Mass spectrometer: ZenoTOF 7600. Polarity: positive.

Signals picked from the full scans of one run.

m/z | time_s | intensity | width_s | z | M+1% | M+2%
1657.656 | 258 | 1.6e4 | 5 | - | - | -
1172.462 | 258 | 1.5e4 | 7 | - | - | -
1147.915 | 258 | 1.5e4 | 9 | - | - | -
1523.899 | 258 | 1.4e4 | 9 | - | - | -
1005.530 | 258 | 1.4e4 | 9 | - | - | -
1491.986 | 258 | 1.4e4 | 9 | - | - | -
1371.083 | 258 | 1.4e4 | 4 | - | - | -
1243.491 | 258 | 1.3e4 | 6 | - | - | -
1667.757 | 258 | 1.2e4 | 9 | - | - | -
1160.379 | 258 | 1.2e4 | 5 | - | - | -
1184.927 | 258 | 1.1e4 | 9 | - | - | -
1371.172 | 258 | 1.1e4 | 3 | - | - | -
1270.248 | 258 | 1.1e4 | 2 | - | - | -
932.243 | 258 | 1.1e4 | 8 | - | - | -
1385.453 | 258 | 1.1e4 | 9 | - | - | -
1256.997 | 258 | 1.0e4 | 5 | - | - | -
1523.998 | 258 | 9.5e3 | 9 | - | - | -
1864.232 | 258 | 9.4e3 | 4 | - | - | -
1667.866 | 258 | 9.3e3 | 11 | - | - | -
1711.114 | 258 | 9.1e3 | 8 | - | - | -
1508.297 | 258 | 9.1e3 | 3 | - | - | -
1693.330 | 258 | 9.0e3 | 4 | - | - | -
1185.005 | 258 | 8.8e3 | 3 | - | - | -
1501.078 | 258 | 8.0e3 | 4 | - | - | -
1492.187 | 258 | 7.7e3 | 9 | - | - | -
1400.184 | 258 | 7.6e3 | 5 | - | - | -
1251.404 | 258 | 7.0e3 | 5 | - | - | -
1540.204 | 258 | 7.0e3 | 9 | - | - | -
1685.764 | 258 | 6.4e3 | 13 | - | - | -
1517.084 | 258 | 6.4e3 | 8 | - | - | -
1680.874 | 258 | 5.4e3 | 9 | - | - | -
1015.932 | 258 | 5.3e3 | 6 | - | - | -
1364.890 | 258 | 5.1e3 | 5 | - | - | -
1501.182 | 258 | 5.0e3 | 12 | - | - | -
1512.684 | 258 | 4.7e3 | 6 | - | - | -
1474.880 | 258 | 4.6e3 | 5 | - | - | -
1681.208 | 258 | 4.5e3 | 3 | - | - | -
1364.621 | 258 | 4.5e3 | 4 | - | - | -
1884.617 | 258 | 4.3e3 | 6 | - | - | -
1864.482 | 258 | 4.2e3 | 6 | - | - | -
1508.391 | 258 | 4.1e3 | 7 | - | - | -
1517.585 | 258 | 3.9e3 | 7 | - | - | -
1356.080 | 258 | 6.2e4 | 9 | - | - | -
1657.318 | 258 | 5.2e4 | 9 | - | - | -
1657.431 | 258 | 3.7e4 | 9 | - | - | -
1243.324 | 258 | 3.5e4 | 9 | - | - | -
1657.543 | 258 | 2.5e4 | 9 | - | - | -
1675.438 | 258 | 2.0e4 | 9 | - | - | -
1077.425 | 258 | 1.8e4 | 6 | - | - | -
1693.108 | 258 | 1.5e4 | 9 | - | - | -
1356.353 | 258 | 1.4e4 | 9 | - | - | -
1065.993 | 258 | 1.3e4 | 7 | - | - | -
1492.087 | 258 | 1.1e4 | 4 | - | - | -
1675.658 | 258 | 1.1e4 | 5 | - | - | -
1243.655 | 258 | 1.0e4 | 5 | - | - | -
1693.218 | 258 | 9.7e3 | 10 | - | - | -
1508.194 | 258 | 9.3e3 | 5 | - | - | -
942.436 | 258 | 8.6e3 | 3 | - | - | -
901.237 | 258 | 8.3e3 | 3 | - | - | -
1662.865 | 258 | 7.8e3 | 9 | - | - | -
1500.983 | 258 | 7.6e3 | 9 | - | - | -
1365.076 | 258 | 7.3e3 | 4 | - | - | -
1668.089 | 258 | 6.1e3 | 7 | - | - | -
1884.488 | 258 | 5.9e3 | 8 | - | - | -
1356.532 | 258 | 5.6e3 | 11 | - | - | -
1501.383 | 258 | 5.0e3 | 7 | - | - | -
1508.492 | 258 | 4.7e3 | 4 | - | - | -
1663.308 | 258 | 4.3e3 | 9 | - | - | -
1247.401 | 258 | 3.9e3 | 5 | - | - | -
1711.336 | 258 | 3.8e3 | 6 | - | - | -
750.865 | 259 | 2.6e4 | 3 | - | - | -
750.698 | 259 | 2.1e4 | 3 | 3 | 113 | -
900.836 | 259 | 1.6e4 | 3 | - | - | -
751.198 | 259 | 1.5e4 | 3 | - | - | -
901.036 | 259 | 1.4e4 | 3 | - | - | -
1657.763 | 259 | 6.7e3 | 12 | - | - | -
1066.064 | 259 | 4.3e3 | 7 | - | - | -
1517.287 | 260 | 5.4e3 | 5 | - | - | -
1016.203 | 260 | 3.4e3 | 3 | - | - | -
1304.093 | 261 | 5.1e3 | 3 | - | - | -
1303.970 | 261 | 4.8e3 | 3 | - | - | -
1159.075 | 261 | 4.6e3 | 3 | - | - | -
1304.216 | 261 | 3.9e3 | 3 | - | - | -
994.996 | 261 | 2.6e3 | 5 | - | - | -
932.431 | 262 | 1.7e4 | 4 | - | - | -
932.369 | 262 | 1.5e4 | 4 | - | - | -
994.793 | 262 | 1.4e4 | 9 | - | - | -
932.305 | 262 | 1.3e4 | 4 | - | - | -
932.557 | 262 | 1.3e4 | 4 | - | - | -
994.860 | 262 | 1.1e4 | 5 | - | - | -
942.561 | 262 | 1.1e4 | 3 | - | - | -
942.496 | 262 | 1.0e4 | 4 | - | - | -
942.622 | 262 | 1.0e4 | 4 | - | - | -
942.685 | 262 | 9.5e3 | 4 | - | - | -
932.181 | 262 | 7.2e3 | 10 | 2 | 115 | -
887.232 | 262 | 6.7e3 | 2 | - | - | -
877.524 | 262 | 6.4e3 | 3 | - | - | -
877.465 | 262 | 5.1e3 | 3 | - | - | -
887.174 | 262 | 5.0e3 | 3 | - | - | -
1251.318 | 262 | 4.2e3 | 7 | - | - | -
1360.710 | 262 | 2.3e3 | 6 | - | - | -
1155.062 | 262 | 2.2e3 | 4 | - | - | -
1251.234 | 262 | 2.2e3 | 4 | - | - | -
932.493 | 262 | 1.4e4 | 4 | - | - | -
932.620 | 262 | 9.9e3 | 4 | - | - | -
877.759 | 262 | 9.5e3 | 3 | - | - | -
1005.597 | 262 | 9.5e3 | 9 | - | - | -
942.748 | 262 | 8.4e3 | 4 | - | - | -
877.700 | 262 | 8.1e3 | 3 | - | - | -
877.583 | 262 | 7.8e3 | 3 | - | - | -
1005.665 | 262 | 7.3e3 | 7 | - | - | -
942.372 | 262 | 6.0e3 | 7 | - | - | -
994.927 | 262 | 5.9e3 | 6 | - | - | -
877.641 | 262 | 5.0e3 | 4 | - | - | -
828.995 | 262 | 3.9e3 | 3 | - | - | -
942.810 | 262 | 3.8e3 | 3 | - | - | -
877.875 | 262 | 3.6e3 | 3 | - | - | -
887.115 | 262 | 2.7e3 | 3 | - | - | -
887.056 | 262 | 2.4e3 | 3 | - | - | -
887.411 | 262 | 2.2e3 | 4 | - | - | -
877.404 | 262 | 2.1e3 | 4 | - | - | -
877.820 | 263 | 4.8e3 | 4 | - | - | -
932.744 | 263 | 4.7e3 | 5 | - | - | -
1264.657 | 263 | 3.5e3 | 5 | - | - | -
828.883 | 263 | 2.1e3 | 3 | - | - | -
1686.428 | 264 | 2.6e3 | 5 | - | - | -
1658.986 | 268 | 3.1e3 | 2 | - | - | -
798.633 | 268 | 7.1e3 | 2 | - | - | -
948.062 | 268 | 6.9e3 | 2 | - | - | -
933.683 | 268 | 6.6e3 | 3 | - | - | -
878.761 | 268 | 6.4e3 | 3 | - | - | -
933.557 | 268 | 6.3e3 | 3 | - | - | -
933.746 | 268 | 5.2e3 | 3 | - | - | -
842.999 | 268 | 4.8e3 | 2 | - | - | -
798.683 | 268 | 4.5e3 | 2 | - | - | -
843.054 | 268 | 4.3e3 | 2 | - | - | -
1659.099 | 268 | 4.1e3 | 3 | - | - | -
829.993 | 269 | 7.2e3 | 3 | - | - | -
878.879 | 269 | 7.0e3 | 3 | - | - | -
943.813 | 269 | 6.7e3 | 2 | - | - | -
878.937 | 269 | 6.4e3 | 3 | - | - | -
829.941 | 269 | 5.8e3 | 3 | - | - | -
839.000 | 269 | 5.7e3 | 3 | - | - | -
892.469 | 269 | 5.6e3 | 3 | - | - | -
798.577 | 269 | 5.6e3 | 3 | - | - | -
878.701 | 269 | 4.9e3 | 3 | - | - | -
802.688 | 270 | 1.4e4 | 3 | - | - | -
856.283 | 270 | 1.2e4 | 3 | - | - | -
887.884 | 270 | 1.1e4 | 3 | - | - | -
762.502 | 270 | 1.1e4 | 3 | - | - | -
1016.470 | 270 | 1.1e4 | 5 | - | - | -
1027.139 | 270 | 8.0e3 | 4 | - | - | -
1027.272 | 270 | 7.1e3 | 4 | - | - | -
856.394 | 270 | 6.9e3 | 3 | - | - | -
906.593 | 270 | 6.8e3 | 4 | - | - | -
802.477 | 270 | 6.6e3 | 3 | - | - | -
1027.340 | 270 | 6.3e3 | 4 | - | - | -
1006.132 | 270 | 6.2e3 | 4 | - | - | -
1172.617 | 270 | 5.9e3 | 4 | - | - | -
1693.555 | 270 | 5.7e3 | 5 | - | - | -
846.947 | 270 | 3.9e3 | 5 | 2 | 105 | -
887.410 | 270 | 1.1e5 | 4 | - | - | -
942.748 | 270 | 9.0e4 | 4 | - | - | -
942.873 | 270 | 8.9e4 | 4 | - | - | -
887.469 | 270 | 8.9e4 | 5 | - | - | -
794.051 | 270 | 8.7e4 | 4 | - | - | -
887.291 | 270 | 8.4e4 | 5 | - | - | -
754.449 | 270 | 7.3e4 | 4 | - | - | -
785.417 | 270 | 7.0e4 | 5 | 1 | 7 | -
1065.636 | 270 | 6.7e4 | 5 | - | - | -
793.946 | 270 | 5.9e4 | 5 | - | - | -
828.940 | 270 | 5.9e4 | 5 | 3 | 230 | -
754.500 | 270 | 5.8e4 | 5 | - | - | -
942.999 | 270 | 5.7e4 | 5 | - | - | -
887.646 | 270 | 5.6e4 | 5 | - | - | -
746.196 | 270 | 5.3e4 | 5 | - | - | -
1005.398 | 270 | 4.6e4 | 4 | 3 | 130 | -
828.885 | 270 | 4.4e4 | 5 | 2 | 145 | -
1507.692 | 270 | 4.2e4 | 5 | 2 | 97 | -
1656.874 | 270 | 4.1e4 | 5 | 3 | 187 | -
942.560 | 270 | 4.1e4 | 4 | 2 | 118 | -
754.549 | 270 | 4.0e4 | 5 | - | - | -
794.368 | 270 | 3.9e4 | 4 | - | - | -
1507.594 | 270 | 3.9e4 | 5 | 2 | 123 | -
838.444 | 270 | 3.8e4 | 5 | - | - | -
837.943 | 270 | 3.6e4 | 5 | 3 | 212 | -
1256.661 | 270 | 3.6e4 | 4 | - | - | -
1674.993 | 270 | 3.5e4 | 4 | 1 | 41 | -
746.147 | 270 | 3.5e4 | 5 | - | - | -
793.893 | 270 | 3.3e4 | 5 | - | - | -
933.059 | 270 | 3.2e4 | 5 | - | - | -
943.124 | 270 | 3.1e4 | 4 | - | - | -
838.500 | 270 | 3.0e4 | 4 | - | - | -
1159.918 | 270 | 2.9e4 | 4 | - | - | -
710.854 | 270 | 2.8e4 | 5 | - | - | -
1370.721 | 270 | 2.7e4 | 4 | - | - | -
785.892 | 270 | 2.7e4 | 5 | - | - | -
710.807 | 270 | 2.6e4 | 5 | - | - | -
1077.069 | 270 | 2.5e4 | 4 | 2 | 121 | -
718.523 | 270 | 2.4e4 | 3 | - | - | -
